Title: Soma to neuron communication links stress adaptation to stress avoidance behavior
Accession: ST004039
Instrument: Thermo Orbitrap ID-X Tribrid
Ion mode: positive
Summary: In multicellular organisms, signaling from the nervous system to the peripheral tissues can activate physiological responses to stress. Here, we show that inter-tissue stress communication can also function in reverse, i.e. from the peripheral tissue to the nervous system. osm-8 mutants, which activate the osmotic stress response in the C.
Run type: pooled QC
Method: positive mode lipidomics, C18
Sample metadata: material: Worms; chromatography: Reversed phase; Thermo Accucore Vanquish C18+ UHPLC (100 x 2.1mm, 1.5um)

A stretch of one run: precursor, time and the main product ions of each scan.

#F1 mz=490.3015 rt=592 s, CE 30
55.001 [91.3]
67.095 [90.0]
88.112 [100.0]
99.942 [82.9]
420.081 [80.7]

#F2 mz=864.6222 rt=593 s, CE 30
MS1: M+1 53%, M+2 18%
126.865 [3.8]
139.818 [3.9]
142.955 [4.1]
184.073 [100.0]
427.230 [3.4]
806.571 [9.4]
838.735 [3.8]

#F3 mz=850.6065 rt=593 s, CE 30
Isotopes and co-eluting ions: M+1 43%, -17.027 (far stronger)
95.085 [9.3]
142.098 [9.2]
170.058 [30.4]
184.072 [55.3]
339.289 [24.0]
340.294 [23.5]
474.130 [10.4]
623.505 [36.2]
624.504 [100.0]

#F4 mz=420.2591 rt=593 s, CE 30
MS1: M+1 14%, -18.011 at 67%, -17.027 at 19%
174.209 [97.0]
187.861 [76.3]
334.731 [73.7]
346.980 [100.0]

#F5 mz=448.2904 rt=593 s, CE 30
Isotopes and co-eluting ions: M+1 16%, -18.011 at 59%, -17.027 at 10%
61.905 [46.2]
78.934 [43.8]
88.112 [100.0]
225.856 [41.3]

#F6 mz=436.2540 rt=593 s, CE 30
68.092 [29.1]
137.390 [30.9]
149.023 [100.0]

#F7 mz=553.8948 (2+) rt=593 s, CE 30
123.117 [57.2]
202.106 [29.9]
225.532 [16.4]
283.264 [32.3]
284.186 [20.3]
285.184 [15.6]
340.319 [100.0]
353.292 [36.0]
453.842 [98.9]
454.346 [52.9]
485.285 [30.9]
553.898 [66.8]
629.683 [18.7]
685.398 [33.3]

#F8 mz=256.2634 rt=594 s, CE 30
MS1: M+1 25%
52.993 [20.3]
219.969 [17.3]
239.130 [18.6]
256.264 [100.0]

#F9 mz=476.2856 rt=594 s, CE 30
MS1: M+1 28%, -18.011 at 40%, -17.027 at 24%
88.113 [100.0]
114.115 [86.5]
412.215 [87.0]
471.154 [86.3]

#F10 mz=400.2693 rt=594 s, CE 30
81.514 [56.2]
88.112 [100.0]
218.406 [55.1]
239.549 [52.9]
271.156 [57.8]
379.279 [53.5]

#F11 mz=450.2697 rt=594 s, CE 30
87.007 [35.8]
88.112 [56.1]
183.221 [34.0]
274.131 [35.1]
394.368 [100.0]

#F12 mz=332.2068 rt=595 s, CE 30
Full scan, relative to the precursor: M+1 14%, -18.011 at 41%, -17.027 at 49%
52.109 [83.2]
66.302 [100.0]
104.093 [82.4]
105.499 [85.9]
187.359 [87.7]
204.028 [93.1]
206.873 [86.0]

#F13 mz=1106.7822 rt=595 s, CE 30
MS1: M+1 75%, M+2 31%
123.117 [21.4]
202.106 [10.5]
284.186 [47.0]
285.181 [19.7]
340.320 [100.0]
464.868 [9.6]
485.284 [22.9]
623.500 [25.1]
663.530 [9.1]
687.549 [9.4]
906.680 [15.9]
1106.777 [99.6]

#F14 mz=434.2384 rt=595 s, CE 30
65.964 [65.1]
84.925 [67.5]
88.112 [100.0]
250.295 [71.1]
354.416 [75.7]

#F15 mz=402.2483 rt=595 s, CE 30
62.018 [46.2]
88.112 [100.0]
97.870 [50.6]
102.127 [60.6]
116.028 [47.6]
244.227 [50.3]

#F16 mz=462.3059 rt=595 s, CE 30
62.092 [90.2]
73.100 [100.0]
88.112 [100.0]
92.939 [86.6]
387.652 [84.9]

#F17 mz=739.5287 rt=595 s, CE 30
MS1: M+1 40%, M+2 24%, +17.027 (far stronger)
146.982 [46.1]
184.075 [23.1]
337.274 [27.0]
533.906 [27.9]
598.494 [100.0]

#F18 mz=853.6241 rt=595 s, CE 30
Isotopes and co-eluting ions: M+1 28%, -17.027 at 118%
146.982 [45.5]
184.073 [29.9]
185.077 [3.0]
365.306 [3.3]
649.521 [8.6]
671.501 [100.0]
795.492 [25.8]

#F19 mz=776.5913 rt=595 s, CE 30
99.896 [19.5]
101.894 [24.5]
113.968 [21.4]
124.987 [17.3]
184.074 [100.0]
213.145 [20.2]
407.396 [19.8]
420.717 [22.9]
538.833 [20.9]

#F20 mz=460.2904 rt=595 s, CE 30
54.712 [58.0]
70.785 [63.4]
84.385 [62.0]
88.112 [78.7]
119.085 [85.1]
159.065 [100.0]
210.593 [65.7]

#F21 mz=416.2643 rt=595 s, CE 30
66.993 [68.4]
88.112 [100.0]
125.038 [62.4]
140.852 [55.2]
168.931 [63.8]
196.104 [53.5]
231.266 [58.2]

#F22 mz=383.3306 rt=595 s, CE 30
63.886 [25.4]
101.973 [23.6]
108.102 [24.1]
172.835 [24.2]
383.330 [100.0]

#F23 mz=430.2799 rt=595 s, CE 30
73.586 [53.6]
85.254 [75.1]
88.112 [100.0]
146.808 [58.1]
190.255 [59.9]
265.441 [71.0]

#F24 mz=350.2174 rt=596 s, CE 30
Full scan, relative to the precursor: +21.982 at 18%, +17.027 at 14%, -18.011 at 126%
57.076 [93.2]
75.007 [90.5]
95.937 [85.1]
252.919 [100.0]
257.986 [94.0]

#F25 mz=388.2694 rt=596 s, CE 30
63.581 [26.1]
88.112 [100.0]
96.178 [28.5]
97.068 [27.3]
114.272 [30.0]
276.611 [29.9]
320.603 [29.2]

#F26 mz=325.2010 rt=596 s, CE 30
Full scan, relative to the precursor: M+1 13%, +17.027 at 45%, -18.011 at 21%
53.237 [85.3]
93.423 [79.1]
110.341 [89.1]
126.113 [100.0]
141.464 [91.8]
242.723 [88.8]

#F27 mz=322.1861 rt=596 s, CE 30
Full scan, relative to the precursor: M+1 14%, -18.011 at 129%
65.846 [100.0]
90.288 [90.5]

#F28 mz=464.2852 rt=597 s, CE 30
57.914 [87.4]
58.876 [81.7]
67.951 [98.8]
71.710 [95.8]
197.497 [93.3]
224.376 [100.0]
232.269 [81.2]

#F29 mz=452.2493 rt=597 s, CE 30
76.194 [82.8]
79.477 [79.4]
81.981 [87.4]
104.116 [100.0]
120.232 [86.6]
215.450 [86.3]

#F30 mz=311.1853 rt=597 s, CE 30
121.100 [98.2]
235.863 [89.0]
270.068 [100.0]
292.185 [95.4]
